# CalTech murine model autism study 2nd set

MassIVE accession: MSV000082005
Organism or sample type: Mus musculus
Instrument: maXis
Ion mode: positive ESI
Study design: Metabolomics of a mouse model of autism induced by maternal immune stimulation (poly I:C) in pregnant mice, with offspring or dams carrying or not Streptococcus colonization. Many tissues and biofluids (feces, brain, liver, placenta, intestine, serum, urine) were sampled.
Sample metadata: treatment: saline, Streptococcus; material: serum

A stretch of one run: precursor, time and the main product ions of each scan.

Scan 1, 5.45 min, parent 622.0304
mass/charge	Relative
622.0351	100
619.4590	14
274.9331	12
265.9476	11
395.9835	11
528.3868	10
424.7292	10
186.9608	9
243.9398	9
475.9889	9

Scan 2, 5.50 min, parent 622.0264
mass/charge	Relative
622.0324	100
287.9456	17
331.9571	16
476.0074	15
539.9914	14
336.2896	12
129.0981	11
268.9411	10
519.9506	10
149.0227	9

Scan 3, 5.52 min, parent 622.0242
mass/charge	Relative
622.0286	100
378.4454	18
269.9402	17
619.4380	13
366.8910	10
182.9797	10
306.0909	10
523.4467	10
382.2570	9
445.2217	9

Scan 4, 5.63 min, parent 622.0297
mass/charge	Relative
622.0335	100
619.3726	16
268.9993	11
410.7612	11
558.0133	11
380.8227	9
140.0752	8
332.9334	8
590.7850	8
212.9122	8

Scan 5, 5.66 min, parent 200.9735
mass/charge	Relative
173.1573	100
117.9326	74
146.9525	72
158.9172	72
187.1322	72
189.1245	72
177.0021	69
176.9806	67
135.9452	56
171.0096	56

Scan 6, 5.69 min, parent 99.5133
mass/charge	Relative
96.0121	100
88.0052	57
87.0052	50
88.0245	40
98.0063	30

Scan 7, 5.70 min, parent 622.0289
mass/charge	Relative
622.0243	100
619.4344	22
619.3898	16
527.0070	13
554.9276	11
398.8266	11
403.4837	11
452.7929	10
446.8443	9
539.9838	9

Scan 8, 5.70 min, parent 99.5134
mass/charge	Relative
97.0107	100
96.0013	86
88.0008	63
87.0065	54
74.9438	41
88.0247	39
87.9244	25

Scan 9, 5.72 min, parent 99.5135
mass/charge	Relative
97.0104	100
96.0117	36
97.0285	20
88.0050	18
88.0264	15
88.0423	15
87.0055	15
92.9509	12

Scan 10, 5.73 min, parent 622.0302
mass/charge	Relative
622.0305	100
619.4413	71
620.4474	45
620.4079	13
415.9727	9
337.2088	8
232.9222	8
262.8481	8
364.7816	8
428.6890	8

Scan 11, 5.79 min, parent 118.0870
mass/charge	Relative
118.0867	100
96.0135	3

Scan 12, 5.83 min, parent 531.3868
mass/charge	Relative
531.3884	100
350.7217	5
477.3832	5
334.8166	5
181.0274	5
376.8342	5
381.2581	5
249.1585	4
438.7285	4
488.1977	4
